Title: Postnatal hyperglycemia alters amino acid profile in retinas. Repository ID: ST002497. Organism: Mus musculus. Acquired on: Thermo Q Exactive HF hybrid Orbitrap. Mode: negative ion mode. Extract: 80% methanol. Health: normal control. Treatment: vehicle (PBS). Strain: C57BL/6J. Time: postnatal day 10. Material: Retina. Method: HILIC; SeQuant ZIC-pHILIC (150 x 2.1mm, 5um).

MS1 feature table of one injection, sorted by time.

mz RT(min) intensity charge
368.9991 15.24 2.3e4 -
96.9514 15.24 1.7e4 -
190.9718 15.27 1.2e5 1
191.0666 15.29 1.2e5 1
93.0177 15.29 4.1e4 -
94.9962 15.29 2.4e4 -
264.0181 15.29 1.8e4 -
174.9460 15.31 9.0e4 -
114.9351 15.31 5.2e4 -
98.9656 15.31 2.6e4 -
176.9350 15.31 1.7e4 -
230.5291 15.33 8.2e4 -
462.0669 15.33 6.4e4 1
216.9278 15.33 6.0e4 -
304.0783 15.38 2.3e4 -
404.1307 15.38 2.0e4 -
254.9128 15.38 1.8e4 -
118.9504 15.40 4.5e4 -
369.5897 15.43 5.3e4 2
740.1884 15.43 5.0e4 1
191.0678 15.45 5.5e4 1
180.9510 15.45 3.1e4 -
106.0399 15.54 3.3e4 -
191.0648 15.57 4.5e4 -
154.9645 15.59 5.7e4 -
114.9351 15.59 5.5e4 -
305.0446 15.59 1.9e4 -
422.0874 15.61 5.8e4 1
117.0181 15.64 9.0e4 -
152.9261 15.64 5.3e4 -
136.9610 15.64 4.0e4 -
161.0081 15.66 2.9e4 -
236.9209 15.66 1.9e4 -
260.8920 15.68 2.8e4 -
238.9099 15.71 2.7e4 -
94.9964 15.71 2.6e4 -
252.9239 15.71 1.8e4 -
94.9630 15.73 2.7e4 -
196.9280 15.78 2.3e4 -
304.0606 15.80 7.1e4 1
135.0301 15.80 2.0e4 -
80.9640 15.87 6.1e4 -
147.0288 15.89 6.4e4 -
114.9351 15.92 5.1e4 -
196.9280 15.92 2.7e4 -
93.0177 15.98 4.2e4 -
126.0549 16.01 1.8e4 -
190.9724 16.03 2.9e4 -
252.0301 16.03 2.7e4 -
579.0277 16.05 1.3e5 1
204.0328 16.05 6.1e4 -
114.9352 16.05 4.8e4 -
601.0098 16.05 2.1e4 1
521.9836 16.08 3.3e4 -
94.9958 16.10 2.5e4 -
165.0395 16.10 2.5e4 -
196.9280 16.12 2.6e4 -
114.9352 16.15 4.6e4 -
116.9818 16.15 3.2e4 -
201.1349 16.17 7.4e4 -
240.8703 16.19 5.6e4 -
238.8696 16.19 4.1e4 -
237.8708 16.19 3.8e4 -
93.0178 16.19 3.8e4 -
234.8717 16.19 3.4e4 -
236.8700 16.19 2.4e4 -
242.8724 16.19 1.9e4 -
196.9281 16.22 2.6e4 -
239.8709 16.22 2.1e4 -
94.9959 16.24 2.7e4 -
91.0389 16.24 2.0e4 -
124.0062 16.26 1.1e5 -
175.0239 16.26 2.9e4 -
132.8667 16.29 1.8e4 -
235.9531 16.31 9.3e4 -
158.9430 16.33 1.1e5 -
96.9762 16.35 7.2e4 -
174.9539 16.35 3.3e4 -
232.9242 16.38 4.6e4 -
154.9463 16.40 5.8e4 -
196.9348 16.45 2.1e4 -
122.9664 16.47 5.5e4 -
196.9281 16.47 2.9e4 -
222.9143 16.49 8.7e4 -
94.9626 16.49 2.8e4 -
192.9187 16.52 6.3e4 -
173.9566 16.52 4.4e4 1
258.8910 16.52 3.8e4 -
188.9386 16.54 6.7e4 -
184.9671 16.54 5.8e4 -
98.9656 16.54 2.2e4 -
294.9032 16.56 2.0e4 -
166.9564 16.58 4.4e4 -
280.8731 16.58 2.7e4 -
134.9720 16.58 2.0e4 -
162.9591 16.61 1.2e5 -
224.9153 16.61 7.7e4 -
264.9081 16.61 3.1e4 -
94.9624 16.61 2.5e4 -
328.8791 16.61 2.5e4 -
98.9656 16.63 2.2e4 -
346.8450 16.63 1.9e4 -
206.9493 16.65 1.8e4 -
228.9313 16.68 6.5e4 -
96.9762 16.70 7.6e4 -
262.9072 16.70 4.4e4 -
93.0178 16.72 3.9e4 -
94.9961 16.72 2.6e4 -
313.9308 16.77 2.4e4 -
208.9339 16.77 2.0e4 -
272.8830 16.77 1.7e4 -
194.9050 16.79 1.2e5 -
80.9640 16.79 6.0e4 -
74.9926 16.79 1.8e4 -
145.0507 16.82 1.8e4 -
93.0177 16.87 4.1e4 -
386.0082 16.89 5.9e4 1
462.0032 16.89 3.7e4 -
483.9853 16.89 2.5e4 -
372.0082 16.89 2.3e4 -
94.9963 16.89 2.3e4 -
91.0055 16.89 1.7e4 -
440.0210 16.91 6.1e4 1
361.0173 16.91 1.9e4 -
358.0177 16.93 1.7e4 -
294.9930 16.96 4.7e4 -
98.9656 16.96 2.6e4 -
440.0112 16.96 2.4e4 -
128.0341 16.98 6.5e4 -
92.0242 16.98 5.0e4 -
191.0671 16.98 3.2e4 -
118.9171 16.98 2.4e4 -
701.0609 16.98 2.4e4 1
249.1452 16.98 2.3e4 -
302.1479 16.98 2.3e4 -
222.8583 16.98 1.8e4 -
532.5438 16.98 1.7e4 -
686.0994 16.98 1.7e4 -
418.0296 17.01 1.6e5 1
419.9873 17.01 1.4e5 1
284.0410 17.01 8.3e4 1
320.3741 17.01 3.2e4 -
512.0896 17.01 2.7e4 1
213.0636 17.01 2.5e4 -
150.5212 17.01 2.3e4 -
319.7519 17.01 2.3e4 -
128.0705 17.01 1.9e4 -
128.5262 17.03 1.3e5 -
172.0605 17.03 1.1e5 1
196.0606 17.03 7.7e4 1
679.0784 17.03 3.0e4 1
258.0615 17.03 2.3e4 -
362.0183 17.03 1.9e4 -
423.0394 17.03 1.8e4 -
146.0447 17.05 1.3e5 1
319.9608 17.05 1.2e5 1
358.0092 17.05 1.1e5 1
685.0964 17.05 7.0e4 -
424.0358 17.05 5.7e4 1
137.5315 17.05 5.7e4 -
380.0290 17.05 4.1e4 -
173.0082 17.05 3.4e4 -
502.0133 17.05 3.0e4 -
707.0790 17.05 3.0e4 -
94.9630 17.05 2.8e4 -
145.0509 17.05 2.4e4 -
122.9924 17.05 1.9e4 -
74.0235 17.07 4.4e4 -
398.0392 17.07 3.4e4 -
98.9656 17.07 2.4e4 -
302.1456 17.07 2.4e4 -
365.0294 17.07 2.2e4 -
91.0389 17.07 2.2e4 -
478.0057 17.07 1.9e4 -
80.9640 17.09 6.4e4 -
320.1635 17.11 9.7e4 -
107.0351 17.11 9.2e4 -
132.0556 17.11 2.8e4 -
191.0656 17.11 2.7e4 -
163.0615 17.11 2.6e4 -
122.0348 17.11 2.3e4 -
131.0352 17.11 2.2e4 -
148.0505 17.11 2.1e4 -
91.0289 17.11 2.0e4 -
364.0261 17.14 1.7e5 -
379.9910 17.14 5.4e4 1
209.0084 17.14 4.7e4 -
382.9995 17.14 2.0e4 2
96.9762 17.16 5.9e4 -
93.0178 17.16 3.9e4 -
190.9705 17.16 2.9e4 -
401.9729 17.18 2.9e4 -
483.9853 17.18 2.5e4 1
91.0050 17.18 1.9e4 -
195.9051 17.23 2.3e4 -
194.9051 17.25 1.3e5 -
174.9461 17.25 3.9e4 -
158.9430 17.29 9.6e4 -
216.9184 17.32 1.8e4 -
208.9340 17.32 1.8e4 -
264.9082 17.34 2.9e4 -
216.9279 17.34 2.4e4 -
145.0509 17.36 1.7e4 -
136.9611 17.41 2.7e4 -
94.9964 17.41 2.6e4 -
346.8450 17.41 2.0e4 -
124.0062 17.46 8.0e4 -
224.9153 17.46 6.8e4 -
94.9918 17.46 5.2e4 -
180.9511 17.46 2.5e4 -
196.9281 17.48 2.2e4 -
109.0396 17.50 4.5e4 -
92.0243 17.50 3.3e4 -
152.9261 17.55 4.4e4 -
118.9504 17.55 3.2e4 -
91.0387 17.55 1.7e4 -
93.0178 17.64 4.4e4 -
91.0383 17.66 1.8e4 -
94.9965 17.76 2.1e4 -
94.9631 17.78 2.9e4 -
194.9390 17.80 2.0e4 -
94.9624 17.85 2.4e4 -
91.0050 17.85 1.7e4 -
91.0387 17.92 1.8e4 -
258.8910 17.94 3.5e4 -
280.8731 17.94 2.7e4 -
91.0365 17.94 1.7e4 -
94.9959 17.96 2.7e4 -
192.9188 18.01 5.4e4 -
93.0178 18.08 4.6e4 -
159.1129 18.08 3.6e4 -
449.1050 18.13 7.5e4 1
114.9351 18.13 5.4e4 -
224.0483 18.13 3.1e4 2
313.9308 18.13 2.1e4 -
91.0384 18.13 1.8e4 -
164.9385 18.15 1.7e4 -
236.9210 18.17 1.7e4 -
93.0178 18.24 4.2e4 -
94.9625 18.24 2.5e4 -
154.9463 18.27 8.1e4 -
74.9926 18.27 2.2e4 -
94.9918 18.29 6.6e4 -
91.0380 18.31 1.8e4 -
306.1669 18.34 7.6e4 -
153.0659 18.34 4.6e4 -
244.1663 18.38 3.6e4 1
224.9059 18.38 1.9e4 -
255.9005 18.38 1.7e4 -
94.9630 18.41 2.8e4 -
91.0050 18.41 1.7e4 -
93.0177 18.45 4.1e4 -
256.8902 18.45 2.4e4 -
323.1458 18.47 2.6e4 1
96.9762 18.50 7.8e4 -
106.0399 18.52 8.5e4 -
288.8866 18.52 2.1e4 -
222.9144 18.59 1.3e5 1
294.9033 18.59 2.9e4 -
94.9958 18.59 2.6e4 -
262.9072 18.61 7.4e4 -
94.9625 18.63 2.5e4 -
235.9041 18.63 2.3e4 -
194.9390 18.63 1.9e4 -
91.0388 18.63 1.7e4 -
93.0178 18.68 4.3e4 -
394.8509 18.68 1.7e4 -
228.9314 18.73 9.2e4 -
328.8791 18.73 4.5e4 -
94.9963 18.73 2.6e4 -
134.9720 18.73 2.4e4 -
196.9348 18.75 3.3e4 -
334.8961 18.75 2.0e4 -
194.9390 18.80 1.9e4 -
94.9959 18.82 2.6e4 -
94.9965 18.89 2.4e4 -
94.9630 18.91 2.8e4 -
154.9463 18.96 7.6e4 -
391.0024 19.01 2.6e4 -
357.0267 19.03 3.1e4 -
91.0050 19.03 1.9e4 -
98.9657 19.08 2.5e4 -
175.0239 19.08 2.0e4 -
114.9351 19.10 5.2e4 -
351.0097 19.12 2.9e4 -
313.1855 19.14 9.7e4 1
285.0378 19.14 5.3e4 1
93.0177 19.14 4.2e4 -
419.1500 19.14 1.8e4 1
281.0217 19.14 1.7e4 -
219.0657 19.16 9.9e4 1
265.0568 19.16 7.6e4 -
91.0388 19.16 2.1e4 -
170.9960 19.16 2.1e4 -
185.0898 19.19 1.7e5 1
319.0631 19.19 1.6e5 -
251.0621 19.19 5.9e4 1
169.0972 19.19 5.5e4 -
154.0611 19.19 3.8e4 -
147.0288 19.19 3.5e4 -
92.0242 19.19 3.3e4 -
453.1254 19.19 2.1e4 -
238.8912 19.21 1.6e5 -
229.0800 19.21 9.0e4 1
237.1240 19.21 5.8e4 1
291.0548 19.21 5.8e4 1
146.0941 19.21 2.6e4 -
241.0856 19.21 2.4e4 -
413.1328 19.21 2.0e4 -
165.0395 19.23 2.7e4 -
259.0585 19.23 2.6e4 -
260.8733 19.25 2.9e4 -
145.1294 19.25 2.9e4 -
347.1610 19.25 2.2e4 -
320.0621 19.27 1.7e4 -
106.0398 19.32 1.2e5 -
146.9648 19.32 9.2e4 -
93.0177 19.32 4.8e4 -
118.9171 19.32 4.5e4 -
230.0752 19.32 3.2e4 -
107.0351 19.32 2.8e4 -
118.9409 19.34 5.6e4 -
114.9352 19.36 5.2e4 -
158.9243 19.39 5.7e4 -
94.9959 19.39 2.9e4 -
91.0364 19.39 1.9e4 -
340.8398 19.45 3.1e4 -
93.0177 19.48 4.7e4 -
91.0388 19.52 1.9e4 -
235.9531 19.54 8.9e4 -
96.9836 19.54 2.1e4 -
93.0178 19.59 4.7e4 -
98.9657 19.61 2.4e4 -
194.9390 19.66 1.8e4 -
192.9188 19.68 3.8e4 -
235.9040 19.68 2.0e4 -
264.9081 19.68 2.0e4 -
117.9275 19.71 2.1e4 -
328.8791 19.73 4.1e4 -
255.9005 19.73 1.9e4 -
91.0050 19.73 1.8e4 -
334.8962 19.73 1.7e4 -
224.9153 19.75 4.4e4 -
280.8731 19.75 2.0e4 -
294.9034 19.78 2.7e4 -
288.8865 19.78 2.2e4 -
98.9657 19.80 2.2e4 -
93.0178 19.82 4.2e4 -
94.9630 19.82 3.1e4 -
394.8509 19.82 1.7e4 -
398.8242 19.87 2.5e4 -
91.0388 19.91 2.0e4 -
174.9539 19.96 4.3e4 -
173.9566 19.98 6.6e4 -
96.9762 20.01 8.8e4 -
232.9242 20.01 5.9e4 -
94.9963 20.01 2.8e4 -
94.9624 20.05 2.6e4 -
173.0616 20.05 2.3e4 -
154.9463 20.07 8.9e4 -
335.0261 20.07 3.7e4 -
235.0784 20.12 1.1e5 -
173.1442 20.12 3.0e4 -
94.9959 20.12 2.8e4 -
91.0364 20.12 1.9e4 -
174.1005 20.14 4.2e4 -
269.0542 20.14 1.9e4 -
257.0864 20.16 5.3e4 1
347.2159 20.16 5.2e4 1
178.0589 20.16 5.1e4 1
293.0631 20.16 3.4e4 -
279.0684 20.16 3.3e4 -
369.1978 20.18 9.0e4 1
229.0614 20.18 7.3e4 1
301.0504 20.18 5.9e4 -
295.0334 20.18 4.5e4 1
400.9979 20.18 2.5e4 -
357.2243 20.18 1.7e4 -
93.0177 20.20 5.1e4 -
138.0924 20.20 3.4e4 -
391.1801 20.20 3.0e4 -
173.0626 20.20 2.8e4 -
156.0768 20.20 2.7e4 -
379.2063 20.20 2.7e4 -
118.9171 20.23 3.6e4 -
258.0817 20.23 3.5e4 -
271.0811 20.23 2.3e4 -
315.0450 20.25 2.3e4 -
92.0243 20.27 3.4e4 -
94.9625 20.27 2.6e4 -
182.1084 20.27 2.3e4 -
91.0053 20.29 1.9e4 -
205.0939 20.31 4.7e4 -
94.9964 20.38 2.8e4 -
245.0867 20.38 1.9e4 -
93.0178 20.40 4.4e4 -
106.0399 20.43 3.2e4 -
96.9763 20.45 7.6e4 -
154.9464 20.47 7.4e4 -
313.9308 20.49 2.0e4 -
